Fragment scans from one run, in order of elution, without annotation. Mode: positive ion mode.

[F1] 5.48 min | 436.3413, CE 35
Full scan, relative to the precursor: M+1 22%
M/Z          I
=========================
390.9740     999
149.0467     31
278.9624     25
260.5762     21

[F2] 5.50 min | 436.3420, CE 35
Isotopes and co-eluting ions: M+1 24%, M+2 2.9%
M/Z          I
=========================
390.8954     999
149.1768     28
278.9000     24

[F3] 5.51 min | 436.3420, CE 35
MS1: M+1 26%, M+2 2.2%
M/Z          I
=========================
390.9218     999
149.0098     27

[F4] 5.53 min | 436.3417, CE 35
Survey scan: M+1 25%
M/Z          I
=========================
390.9070     999
149.0331     31

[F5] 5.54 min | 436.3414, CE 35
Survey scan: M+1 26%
M/Z          I
=========================
390.9795     999
149.0909     32
260.5125     21

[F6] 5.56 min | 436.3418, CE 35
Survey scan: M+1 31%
M/Z          I
=========================
390.9509     999
149.1391     33
279.0119     24

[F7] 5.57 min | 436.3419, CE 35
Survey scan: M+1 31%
M/Z          I
=========================
390.9238     999
149.0261     27
278.9922     23

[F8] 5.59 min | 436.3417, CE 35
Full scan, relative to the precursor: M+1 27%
M/Z          I
=========================
390.9382     999
148.9993     28

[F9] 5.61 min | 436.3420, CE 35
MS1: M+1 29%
M/Z          I
=========================
390.9504     999
148.9776     25
278.9518     20

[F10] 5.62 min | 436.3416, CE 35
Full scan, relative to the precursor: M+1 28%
M/Z          I
=========================
390.9833     999
149.1202     28
279.0135     21

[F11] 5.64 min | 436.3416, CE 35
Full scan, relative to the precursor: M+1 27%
M/Z          I
=========================
390.9488     999
149.0787     30

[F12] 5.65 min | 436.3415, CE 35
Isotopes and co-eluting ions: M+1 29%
M/Z          I
=========================
390.9798     999
149.1042     31
392.0037     29

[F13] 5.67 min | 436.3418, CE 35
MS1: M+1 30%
M/Z          I
=========================
390.9644     999
149.0171     32

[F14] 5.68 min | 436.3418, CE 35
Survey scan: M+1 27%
M/Z          I
=========================
390.9211     999
149.0909     27

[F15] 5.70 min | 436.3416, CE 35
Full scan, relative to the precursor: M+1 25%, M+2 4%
M/Z          I
=========================
390.9681     999
149.1132     28

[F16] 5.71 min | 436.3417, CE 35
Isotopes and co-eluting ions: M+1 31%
M/Z          I
=========================
390.9356     999
149.0412     29

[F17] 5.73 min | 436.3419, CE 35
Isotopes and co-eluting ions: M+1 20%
M/Z          I
=========================
391.0157     999
390.3972     80
149.0700     34
279.0615     24

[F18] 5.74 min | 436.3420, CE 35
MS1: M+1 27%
M/Z          I
=========================
390.9170     999
149.0269     25

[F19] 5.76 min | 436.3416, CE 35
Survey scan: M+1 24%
M/Z          I
=========================
390.9378     999
149.0911     27

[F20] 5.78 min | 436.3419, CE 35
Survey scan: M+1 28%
M/Z          I
=========================
390.9432     999
149.0375     33
279.0006     23

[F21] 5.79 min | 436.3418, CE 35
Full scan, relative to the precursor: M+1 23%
M/Z          I
=========================
390.9671     999
149.1219     28
278.9964     22

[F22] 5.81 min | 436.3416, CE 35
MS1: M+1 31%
M/Z          I
=========================
390.9745     999
149.1762     29

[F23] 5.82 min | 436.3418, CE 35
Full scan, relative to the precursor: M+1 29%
M/Z          I
=========================
390.9708     999
149.1330     26
391.9346     20

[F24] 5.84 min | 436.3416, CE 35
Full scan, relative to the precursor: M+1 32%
M/Z          I
=========================
390.9542     999
149.1227     32
278.9651     22

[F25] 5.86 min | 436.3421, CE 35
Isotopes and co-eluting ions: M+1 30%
M/Z          I
=========================
390.9645     999
149.1730     23

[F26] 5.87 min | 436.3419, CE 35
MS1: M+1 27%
M/Z          I
=========================
390.9204     999
149.0715     29
391.9147     25
278.9276     22

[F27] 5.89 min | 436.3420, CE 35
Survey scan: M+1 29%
M/Z          I
=========================
390.9637     999
278.9789     24
149.1295     23

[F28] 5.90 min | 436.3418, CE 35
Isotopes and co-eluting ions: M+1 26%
M/Z          I
=========================
390.9443     999
278.9937     26
149.1293     25

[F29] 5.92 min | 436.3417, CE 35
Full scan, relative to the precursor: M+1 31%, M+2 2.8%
M/Z          I
=========================
390.9345     999
149.1350     35
260.6060     23

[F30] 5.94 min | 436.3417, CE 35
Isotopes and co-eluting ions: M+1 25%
M/Z          I
=========================
390.9477     999
149.1106     33
279.0642     21

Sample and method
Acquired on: LTQ-FT (Thermo Fisher Scientific)
This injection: blank injection
Project: Lotus japonicus flower metabolite analysis
Accession: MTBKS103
